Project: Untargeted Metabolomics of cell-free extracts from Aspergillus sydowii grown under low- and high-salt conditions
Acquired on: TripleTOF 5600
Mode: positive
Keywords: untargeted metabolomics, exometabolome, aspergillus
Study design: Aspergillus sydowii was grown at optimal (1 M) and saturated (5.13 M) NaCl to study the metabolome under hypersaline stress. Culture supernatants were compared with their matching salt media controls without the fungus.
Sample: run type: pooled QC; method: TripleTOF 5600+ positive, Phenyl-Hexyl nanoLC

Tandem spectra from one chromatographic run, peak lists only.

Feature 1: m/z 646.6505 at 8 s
80.946:40 203.047:37 354.766:40 356.757:42 408.700:50 412.719:54 414.715:66 426.677:34 454.707:55 456.698:56 464.654:50 470.662:72 472.668:65 481.025:55 512.657:38 514.659:96 516.691:34 527.137:100

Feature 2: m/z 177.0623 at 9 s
61.029:24 84.958:18 89.058:100 130.997:25 149.015:2

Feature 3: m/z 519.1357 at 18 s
80.946:2 147.060:13 221.077:6 223.059:4 265.010:4 281.041:100 296.814:3 302.817:3 306.750:3 326.954:21 338.836:3 341.004:17 365.086:4 365.105:4 398.997:2 415.023:27 422.781:2 503.083:4

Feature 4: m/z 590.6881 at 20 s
308.750:26 356.754:32 365.089:65 368.714:27 376.926:33 380.780:32 398.916:37 402.769:40 408.696:52 410.696:64 414.716:39 416.721:30 434.889:97 438.738:100 456.696:31 460.716:79 474.676:35 496.691:37

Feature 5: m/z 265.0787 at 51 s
80.949:4 84.961:4 98.975:2 122.073:3 136.931:3 144.981:15 149.031:11 158.996:23 170.997:3 173.013:70 177.006:8 177.063:100 191.022:3 205.002:17 207.025:3 207.075:7 219.020:8 265.080:74

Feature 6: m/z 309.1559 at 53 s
129.062:3 136.931:3 155.031:3 155.081:100 162.986:6 165.093:5 175.149:2 193.159:7 216.868:2 220.932:3 221.088:6 221.153:27 225.124:3 251.036:2 262.963:3 263.040:3 272.879:3 291.007:8

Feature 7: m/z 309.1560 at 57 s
127.088:1 155.081:100 162.984:3 165.091:3 193.162:3 220.939:2 221.016:1 221.089:4 221.153:13 251.048:2 263.063:2 268.022:2 272.878:3 290.891:1 291.004:6 291.085:3 291.154:3 309.157:4

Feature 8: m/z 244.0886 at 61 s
112.051:23 127.049:7 128.054:9 153.909:13 155.081:51 156.084:100 157.033:13 169.906:29 170.914:8 185.902:90 197.902:22 197.936:66 198.027:8 198.125:7 199.109:6 203.004:14 203.054:36 226.070:23

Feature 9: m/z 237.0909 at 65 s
57.073:15 121.008:37 125.061:30 145.012:29 149.042:37 166.061:11 173.012:44 181.121:17 190.989:13 191.026:14 191.046:25 195.089:11 195.118:12 195.930:35 209.138:20 219.075:13 221.088:17 237.089:100

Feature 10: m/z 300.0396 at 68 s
125.068:5 166.082:6 169.907:5 211.015:12 211.916:34 227.012:24 240.954:6 242.004:6 254.006:15 254.035:42 255.006:100 258.999:12 273.021:5 281.965:5 282.049:12 282.109:6 284.049:58 300.041:47

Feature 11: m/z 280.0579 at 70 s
149.024:92 150.027:100 158.971:12 158.979:23 160.950:7 160.986:9 188.015:9 188.022:9 188.983:63 197.959:18 202.051:6 205.084:8 206.085:34 233.986:10 234.018:55 234.058:11 239.031:32 262.134:7

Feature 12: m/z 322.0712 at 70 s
158.976:34 160.960:10 160.988:19 175.974:13 185.958:15 188.015:56 188.985:97 190.029:13 192.006:12 215.970:8 233.979:9 234.020:100 234.044:16 276.020:7 276.030:10 304.079:8 304.156:6 305.162:20

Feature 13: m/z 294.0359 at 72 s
129.100:8 132.099:6 158.972:8 159.944:8 175.976:5 188.014:16 188.984:6 202.030:5 205.988:9 206.025:12 230.135:17 247.893:6 248.034:9 248.149:4 252.875:6 258.137:24 276.147:100 277.162:5

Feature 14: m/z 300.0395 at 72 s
152.902:6 153.063:8 211.018:10 211.918:27 213.012:6 227.009:22 240.947:9 242.003:6 254.004:18 254.026:17 254.042:23 255.007:100 258.993:5 273.012:7 282.047:9 282.126:5 284.048:37 300.044:38

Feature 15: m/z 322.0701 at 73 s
136.936:9 143.990:6 158.972:23 160.951:9 175.972:10 188.014:33 188.984:83 189.986:9 190.039:9 192.007:7 205.990:10 218.992:11 229.988:17 233.982:14 234.020:100 234.904:15 275.985:17 276.027:14

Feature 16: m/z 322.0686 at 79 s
158.973:38 160.952:9 160.988:13 175.977:11 188.012:48 188.984:98 189.992:5 190.027:14 192.009:9 217.976:6 218.995:12 229.990:6 233.982:5 234.018:100 234.912:9 275.937:5 276.028:7 305.166:6

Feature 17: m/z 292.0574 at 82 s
131.950:16 133.107:8 145.962:8 145.997:15 158.000:11 158.974:61 159.944:11 160.989:23 175.972:14 177.074:8 188.014:28 188.984:73 204.005:17 218.990:21 234.017:100 245.869:10 250.882:36 259.864:9

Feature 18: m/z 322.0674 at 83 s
131.951:4 158.973:30 160.954:6 160.988:14 175.117:5 175.976:13 185.960:3 188.013:37 188.985:83 189.995:6 190.025:8 192.011:8 218.996:10 233.984:7 234.019:100 234.058:4 275.988:4 276.033:5

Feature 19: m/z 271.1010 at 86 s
136.931:35 154.939:4 155.082:4 181.036:11 183.050:52 188.985:5 189.017:4 197.031:12 201.061:11 213.024:5 224.984:57 225.054:13 225.077:4 229.092:51 229.214:25 252.927:5 252.977:7 271.100:100

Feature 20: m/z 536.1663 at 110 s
147.065:12 209.028:4 221.081:6 223.066:5 268.110:4 281.050:100 297.093:6 307.992:4 326.964:7 326.983:4 335.983:8 341.007:7 341.029:5 415.033:45 503.107:14 503.142:5 517.929:5 536.166:6

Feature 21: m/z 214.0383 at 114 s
77.039:4 84.961:16 141.000:46 154.089:6 155.082:35 156.085:45 158.027:76 167.996:9 169.910:6 173.013:100 186.027:4 191.026:6 195.934:4 196.035:4 196.083:8 196.098:15 197.092:51 214.037:7

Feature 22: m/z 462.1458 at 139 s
147.065:6 155.077:2 207.028:6 268.107:3 282.133:6 305.967:4 306.974:2 307.834:4 307.985:11 318.126:3 341.018:100 359.031:4 397.867:3 403.952:3 429.091:64 443.925:2 445.109:3 445.131:14

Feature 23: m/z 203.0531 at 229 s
86.994:7 115.074:3 115.112:4 129.003:27 129.070:7 132.101:5 145.125:3 147.079:3 156.961:6 156.980:3 157.034:100 157.098:10 157.129:3 157.158:3 161.096:3 175.044:9 184.994:5 203.055:27

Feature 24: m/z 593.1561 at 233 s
73.048:6 147.063:1 149.041:2 155.081:3 221.085:18 229.068:1 266.999:33 281.052:17 281.070:3 285.021:2 326.965:4 326.984:1 354.119:2 355.070:100 373.152:2 400.987:19 415.040:6 420.984:2

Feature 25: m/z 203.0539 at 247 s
86.994:6 115.111:3 129.003:26 129.069:4 132.103:3 145.120:3 147.078:3 156.958:6 157.034:100 157.097:7 157.129:3 158.972:3 161.096:5 161.972:3 174.968:3 175.045:12 184.995:5 203.055:28

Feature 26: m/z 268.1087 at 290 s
136.062:43 162.090:3 166.086:10 179.991:2 186.096:3 194.114:3 195.102:5 208.096:7 209.928:2 212.087:2 221.958:2 222.112:27 222.161:2 232.096:7 249.864:2 250.120:2 251.968:2 268.112:100

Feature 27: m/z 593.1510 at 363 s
73.048:4 147.065:7 221.085:18 267.003:25 268.974:3 281.049:16 326.962:2 341.010:1 355.072:100 371.095:2 376.866:1 400.989:7 401.020:2 415.033:3 415.070:3 489.051:2

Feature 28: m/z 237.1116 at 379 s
57.073:41 121.007:58 125.060:48 144.978:40 146.059:100 149.039:83 165.901:22 166.085:34 173.014:38 190.986:100 191.026:28 191.049:31 191.079:50 195.094:40 203.079:28 219.079:37 220.064:25 221.080:36

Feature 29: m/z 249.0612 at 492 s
129.006:14 137.058:32 144.982:15 157.034:100 160.975:11 161.009:15 161.096:54 162.956:13 175.047:10 188.990:16 189.983:10 190.985:44 202.996:15 203.076:36 204.006:16 205.027:10 230.980:11 231.086:10

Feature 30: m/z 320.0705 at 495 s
156.976:14 171.081:16 173.983:21 174.017:19 186.018:45 186.989:73 187.999:14 190.985:30 208.072:15 232.023:100 255.870:15 260.248:13 262.076:16 273.889:13 273.918:30 274.001:26 274.043:20 284.122:13
